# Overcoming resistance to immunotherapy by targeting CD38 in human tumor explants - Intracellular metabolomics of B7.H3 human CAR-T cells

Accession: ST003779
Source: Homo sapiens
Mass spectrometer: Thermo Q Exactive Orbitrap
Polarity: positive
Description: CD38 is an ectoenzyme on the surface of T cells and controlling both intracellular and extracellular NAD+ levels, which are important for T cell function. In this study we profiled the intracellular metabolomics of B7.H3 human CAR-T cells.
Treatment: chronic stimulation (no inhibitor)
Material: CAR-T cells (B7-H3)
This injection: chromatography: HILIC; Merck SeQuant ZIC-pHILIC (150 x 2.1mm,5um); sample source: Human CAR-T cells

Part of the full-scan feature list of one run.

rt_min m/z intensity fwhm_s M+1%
0.18 85.076 7.7e6 5 -
0.47 112.087 9.3e6 11 -
0.47 85.076 6.1e6 9 5
0.47 137.082 4.6e6 6 7
0.47 151.098 3.8e6 7 -
0.47 103.087 3.0e6 11 -
0.53 130.159 6.8e6 65 -
0.77 85.076 4.6e6 6 -
0.83 124.087 2.3e7 5 6
0.83 103.087 3.7e6 7 5
0.91 112.087 2.2e7 5 5
0.91 73.076 1.9e7 5 3
0.91 98.071 1.5e7 5 4
0.91 137.082 1.1e7 5 6
0.91 140.082 1.1e7 5 6
0.91 101.071 9.7e6 5 5
0.91 122.071 8.2e6 5 6
0.91 151.098 7.5e6 5 7
0.91 110.071 7.2e6 5 5
0.91 97.076 6.9e6 5 5
0.91 154.098 6.6e6 5 7
0.91 136.087 5.9e6 5 7
0.91 179.093 5.1e6 5 9
0.91 155.093 4.6e6 5 -
0.91 163.098 4.4e6 5 8
0.91 193.109 4.3e6 5 -
0.91 117.066 4.3e6 5 -
0.91 125.082 4.2e6 5 7
0.91 170.092 4.2e6 5 -
0.91 149.082 4.1e6 5 6
0.91 156.077 4.1e6 5 -
0.91 145.097 4.0e6 5 -
0.91 152.082 3.9e6 5 9
0.91 166.098 3.9e6 5 9
0.91 167.093 3.9e6 5 -
0.91 126.103 3.9e6 6 6
0.91 126.066 3.8e6 5 -
0.91 115.087 3.8e6 5 -
0.91 128.082 3.7e6 5 -
0.91 181.108 3.6e6 5 -
0.91 139.098 3.5e6 5 -
0.91 169.108 3.5e6 5 -
0.91 113.071 3.5e6 5 -
0.91 125.071 3.5e6 18 7
0.91 138.066 3.2e6 5 -
0.91 144.113 3.1e6 5 -
0.91 220.119 3.1e6 5 -
0.91 168.113 3.1e6 5 -
0.91 138.103 3.1e6 5 -
0.91 141.077 3.1e6 5 -
0.91 127.087 3.1e6 5 -
0.91 111.092 2.9e6 5 -
0.91 164.093 2.9e6 5 -
0.91 123.067 2.9e6 5 -
0.91 217.120 2.8e6 5 -
0.91 194.104 2.8e6 5 -
0.91 197.103 2.8e6 5 -
0.91 175.098 2.7e6 5 -
0.91 150.103 2.7e6 5 -
0.91 165.077 2.7e6 5 -
0.91 131.082 2.6e6 5 -
0.91 114.066 2.6e6 5 -
0.93 103.087 3.7e6 7 -
0.95 85.076 8.4e6 6 -
1.08 73.076 1.8e7 5 4
1.08 98.071 1.4e7 5 4
1.08 101.071 8.6e6 5 5
1.08 140.082 7.2e6 5 7
1.08 97.076 6.5e6 5 6
1.08 137.082 6.2e6 5 7
1.08 154.098 4.0e6 5 -
1.08 117.066 3.1e6 5 -
1.08 145.097 3.0e6 5 -
1.08 155.093 2.9e6 5 -
1.08 179.093 2.9e6 5 -
1.08 170.093 2.6e6 5 -
1.22 112.087 9.1e6 7 6
1.22 140.082 5.2e6 6 7
1.22 137.082 4.9e6 6 6
1.22 151.098 3.1e6 7 8
1.22 154.098 2.8e6 6 -
1.22 136.087 2.7e6 7 8
1.22 179.093 2.5e6 6 8
1.24 98.071 7.9e6 6 5
1.24 73.076 7.8e6 7 -
1.24 101.071 4.3e6 6 -
1.24 97.076 3.3e6 6 -
1.26 85.076 5.8e6 5 -
1.26 103.087 2.7e6 6 -
1.36 137.082 5.5e6 5 7
1.36 154.098 3.1e6 14 -
1.42 85.076 7.4e6 7 6
1.46 103.087 3.7e6 8 -
1.64 786.601 2.1e7 18 48
1.64 760.585 1.4e7 20 46
1.64 808.586 1.2e7 16 54
1.64 758.570 9.8e6 16 49
1.64 810.601 9.5e6 16 51
1.64 794.606 8.7e6 16 51
1.64 782.570 7.5e6 16 50
1.64 792.591 7.3e6 15 48
1.64 766.574 6.8e6 16 50
1.64 768.589 6.6e6 16 47
1.64 834.601 4.5e6 15 51
1.64 806.570 3.9e6 15 -
1.64 750.543 3.8e6 16 49
1.64 724.528 3.4e6 18 42
1.64 818.607 2.9e6 15 49
1.64 836.615 2.8e6 15 54
1.66 732.555 7.7e6 15 43
1.66 784.585 6.5e6 17 51
1.66 832.586 3.1e6 15 53
1.66 790.576 2.7e6 15 46
1.68 744.591 3.5e6 18 50
1.68 628.183 3.0e6 13 35
1.68 770.604 2.9e6 18 45
1.69 149.060 1.3e7 3 -
1.69 718.575 4.6e6 17 -
1.69 746.606 3.6e6 17 44
1.69 399.251 3.3e6 16 24
1.71 124.087 2.2e7 6 6
1.71 85.076 1.0e7 5 -
1.71 98.071 6.6e6 5 -
1.71 119.086 5.0e6 6 13
1.71 103.087 4.1e6 5 -
1.71 101.071 2.9e6 5 -
1.73 376.260 5.9e6 15 20
1.75 393.286 1.2e7 15 23
1.75 703.575 5.2e6 21 42
1.77 415.212 6.7e7 15 26
1.77 432.239 2.6e7 15 28
1.77 119.086 6.3e6 5 10
1.77 437.194 2.7e6 15 -
1.77 281.139 2.7e6 15 15
1.79 332.149 1.0e7 13 20
1.79 86.097 4.1e6 43 -
1.81 460.270 4.8e6 15 28
1.83 149.060 5.2e7 12 10
1.83 315.123 1.3e7 14 20
1.83 118.065 3.4e6 20 8
1.85 98.071 8.7e6 5 -
1.85 218.139 7.7e6 12 13
1.85 85.076 4.2e6 5 -
1.85 101.071 3.9e6 5 -
1.85 106.014 3.7e6 12 -
1.85 337.105 3.1e6 16 20
1.85 103.087 2.7e6 5 -
1.85 162.076 2.6e6 10 -
1.87 163.076 3.2e6 17 11
1.91 137.082 4.6e6 5 -
1.91 151.098 3.5e6 5 -
1.91 154.098 2.7e6 5 -
1.94 85.076 4.3e6 5 -
1.96 180.066 3.2e6 8 -
1.98 336.156 2.5e6 9 15
2.00 335.106 2.7e7 8 17
2.00 160.043 2.0e7 8 7
2.00 176.071 1.1e7 8 11
2.00 274.274 1.1e7 17 17
2.00 357.088 8.2e6 8 18
2.02 252.098 2.9e6 12 13
2.04 220.108 3.7e6 12 12
2.04 245.104 2.8e6 13 16
2.06 343.296 4.3e6 13 21
2.08 112.087 1.7e7 6 -
2.08 137.082 8.0e6 5 -
2.08 122.071 7.1e6 5 -
2.08 140.082 6.8e6 5 -
2.08 110.071 5.4e6 5 -
2.08 151.098 5.4e6 5 -
2.08 154.098 5.2e6 5 -
2.08 136.087 5.1e6 5 -
2.08 163.098 3.8e6 5 -
2.08 179.093 3.7e6 5 -
2.08 193.109 3.3e6 5 -
2.08 125.082 3.3e6 5 -
2.08 217.120 3.1e6 5 -
2.08 152.082 3.1e6 5 -
2.08 149.082 3.0e6 5 -
2.08 309.127 2.9e6 8 17
2.08 139.098 2.8e6 5 -
2.08 155.093 2.6e6 5 -
2.08 150.103 2.5e6 5 -
2.08 138.103 2.5e6 5 -
2.08 170.118 2.5e6 12 -
2.10 228.160 5.7e7 8 13
2.10 73.076 1.2e7 5 -
2.10 98.071 6.8e6 6 -
2.10 226.180 4.0e6 8 14
2.14 232.108 1.5e7 10 14
2.14 230.093 7.2e6 9 12
2.14 151.050 5.8e6 7 7
2.14 344.228 4.4e6 7 14
2.16 249.135 1.5e8 7 13
2.16 85.076 1.4e7 5 -
2.16 103.087 5.2e6 5 -
2.16 190.098 5.0e6 9 13
2.16 231.124 4.7e6 9 12
2.16 271.117 4.0e6 8 15
2.16 212.101 3.6e6 7 -
2.16 207.124 3.0e6 9 -
2.18 167.082 6.2e7 5 -
2.18 112.087 1.9e7 5 -
2.18 73.076 1.8e7 5 -
2.18 98.071 1.1e7 5 -
2.18 137.082 8.1e6 5 -
2.18 101.071 7.7e6 5 -
2.18 300.202 7.5e6 6 12
2.18 140.082 7.3e6 5 -
2.18 97.076 6.0e6 5 -
2.18 151.098 5.3e6 5 -
2.18 136.087 4.9e6 5 -
2.18 283.175 4.6e6 6 16
2.18 154.098 4.6e6 5 -
2.18 190.119 4.4e6 7 -
2.18 179.093 3.5e6 5 -
2.18 151.087 3.3e6 10 -
2.18 139.098 3.1e6 5 -
2.18 193.109 3.0e6 5 -
2.18 115.087 3.0e6 5 -
2.18 126.103 2.9e6 5 -
2.18 117.066 2.9e6 7 -
2.18 155.093 2.8e6 6 -
2.18 261.135 2.7e6 8 -
2.18 168.113 2.6e6 5 -
2.20 192.160 2.7e7 8 9
2.20 239.149 9.2e6 6 12
2.20 183.077 5.7e6 9 10
2.20 248.103 4.2e6 14 -
2.22 250.119 1.0e7 21 13
2.22 247.119 8.9e6 10 13
2.22 325.103 3.2e6 9 17
2.22 352.133 3.2e6 7 -
2.22 227.103 3.2e6 9 13
2.25 178.098 1.2e7 12 9
2.25 104.107 4.2e6 21 -
2.29 239.067 5.7e7 22 -
2.33 195.123 8.6e6 16 9
2.33 208.108 4.3e6 21 10
2.33 270.109 3.4e6 20 9
2.35 169.061 7.1e6 12 9
2.35 240.070 6.0e6 21 -
2.39 167.082 6.6e7 13 -
2.41 195.077 6.2e6 23 -
2.41 114.092 4.8e6 14 8
2.43 206.093 5.9e6 20 12
2.45 168.085 6.1e6 43 -
2.47 182.093 4.2e6 14 8
2.50 85.076 6.2e6 5 -
2.50 103.087 3.2e6 5 -
2.52 169.097 1.3e7 13 8
2.52 181.026 8.3e6 10 5
2.52 104.071 4.8e6 29 -
2.54 197.092 6.6e6 21 10
2.58 172.133 5.0e6 28 10
2.60 125.071 2.4e7 15 7
2.64 137.082 5.5e6 5 -
2.64 140.082 4.8e6 8 -
2.64 179.093 2.7e6 8 -
2.66 185.092 2.5e7 26 10
2.66 151.097 4.4e6 13 7
2.68 170.045 9.8e6 15 9
2.68 188.056 3.9e6 19 -
2.68 156.085 2.6e6 31 -
2.72 171.077 9.2e6 14 8
2.74 124.063 3.5e7 15 7
2.78 85.076 8.1e6 5 -
2.80 215.103 3.1e6 26 -
2.82 73.076 7.0e6 9 -
2.83 111.055 9.4e6 12 6
2.85 188.093 2.0e7 15 10
2.85 266.114 2.8e6 23 14
2.87 154.098 5.1e6 20 -
2.89 112.087 9.4e6 15 5
2.89 98.071 6.5e6 28 5
2.89 140.082 5.3e6 19 -
2.89 122.071 4.8e6 21 -
2.89 137.082 4.1e6 10 10
2.89 110.071 3.7e6 15 -
2.89 164.082 3.0e6 29 -
2.91 195.077 9.6e6 14 12
2.91 123.055 7.7e6 3 -
2.91 157.061 3.3e6 16 -
2.93 166.098 2.8e8 29 9
2.93 102.055 3.5e7 8 4
2.93 149.071 3.4e7 30 9
2.93 190.098 1.9e7 23 10
2.93 232.082 4.4e6 13 8
2.93 167.095 2.8e6 22 -
2.93 158.118 2.6e6 15 11
2.95 124.087 1.7e7 3 7
2.95 85.076 9.0e6 3 -
2.95 186.076 5.4e6 36 -
2.95 128.052 4.8e6 8 5
2.95 103.087 4.2e6 5 -
2.97 83.061 6.3e6 157 5
2.99 182.093 3.9e6 20 -
2.99 141.066 2.9e6 26 -
3.01 243.098 7.6e7 15 11
3.01 134.081 4.0e7 14 6
3.01 155.082 3.2e7 30 -
3.01 137.071 2.9e6 41 -
3.01 231.098 2.6e6 13 12
3.03 123.055 7.6e7 10 6
3.05 90.055 3.4e6 6 -
3.07 73.076 9.9e6 9 -
3.13 246.170 1.6e7 20 11
3.13 124.087 1.6e7 5 6
3.13 90.055 5.7e6 9 -
3.13 85.076 5.6e6 5 -
3.13 200.056 5.1e6 19 -
3.13 103.087 2.9e6 5 -
3.13 211.072 2.8e6 15 10
3.15 188.080 4.2e6 26 8
3.18 213.087 8.4e6 36 -
3.18 141.066 8.2e6 10 5
3.18 140.082 6.1e6 17 6
3.18 97.076 3.8e6 21 -
3.20 192.087 3.9e7 13 8
3.20 120.066 1.8e7 14 4
3.20 144.982 3.0e6 23 -
3.26 184.108 1.5e7 14 8
3.26 245.113 2.7e6 17 12
3.26 156.066 2.6e6 37 9
3.28 136.087 4.6e6 24 -
3.30 232.082 1.1e7 14 9
3.32 85.076 4.6e6 6 -
3.34 140.071 5.0e6 13 8
3.34 137.082 3.2e6 6 -
3.36 187.072 7.5e6 18 -
3.38 170.045 3.4e6 20 8
3.40 288.119 9.6e6 18 14
3.48 73.076 9.2e6 6 3
3.48 98.071 7.5e6 7 4
3.48 137.082 4.8e6 6 -
3.48 151.098 3.1e6 6 -
3.48 103.087 2.9e6 8 -
3.48 154.098 2.6e6 6 -
3.50 112.087 9.3e6 6 5
3.51 194.093 4.6e6 27 11
3.53 85.076 5.0e6 8 -
3.53 207.074 3.2e6 13 -
3.55 88.076 4.3e6 20 6
3.57 185.092 7.1e7 21 9
3.57 169.061 1.9e7 14 7
3.57 222.098 3.7e6 15 9
3.59 202.071 1.1e7 14 9
3.59 184.061 6.5e6 14 8
3.63 187.060 2.7e6 16 9
3.63 245.066 2.6e6 13 14
3.65 85.076 8.5e6 5 4
3.65 200.056 7.7e6 12 8
3.65 103.087 3.4e6 6 -
3.67 113.071 1.1e8 13 6
3.67 95.061 7.3e6 14 6
3.67 121.040 4.9e6 10 6
3.69 199.081 4.3e6 14 5
3.69 139.050 3.0e6 21 9
3.73 171.077 1.0e7 17 7
3.73 170.081 5.4e6 16 9
3.73 195.077 3.5e6 23 12
3.75 127.087 9.8e7 23 7
3.75 143.082 1.2e7 6 -
3.75 109.076 4.9e6 23 7
3.79 124.087 1.4e7 6 7
3.83 143.082 1.5e7 10 7
3.83 130.159 3.7e6 61 -
3.83 131.034 2.7e6 13 -
3.90 73.076 8.9e6 12 4
3.90 112.087 8.2e6 13 -
3.90 98.071 5.7e6 9 6
3.90 137.082 4.0e6 13 -
3.90 101.071 3.7e6 14 -
3.90 170.093 3.5e6 16 9
3.90 151.098 3.0e6 13 11
3.90 216.087 2.7e6 21 -
3.92 150.076 1.0e7 29 6
3.92 244.129 4.2e6 23 14
3.92 186.076 3.4e6 15 10
3.92 150.113 2.6e6 12 -
3.94 155.045 3.2e6 30 -
3.94 215.067 3.1e6 23 9
3.96 85.076 5.3e6 9 -
3.96 122.071 4.2e6 15 6
4.00 279.059 1.4e7 30 11
4.00 196.061 4.3e6 20 20
4.08 229.082 5.8e6 16 -
4.09 172.061 1.1e7 36 7
4.09 120.066 5.6e6 14 -
4.09 230.066 2.8e6 15 -
4.09 226.119 2.6e6 28 10
4.11 215.103 9.4e6 18 9
4.13 162.076 7.5e6 34 -
4.13 232.082 7.2e6 14 10
4.13 252.108 3.6e6 18 12
4.15 180.087 4.6e8 35 7
4.15 120.066 6.4e6 14 -
4.17 257.077 1.0e8 30 10
4.17 284.061 4.3e6 31 6
4.19 130.050 3.1e6 5 -
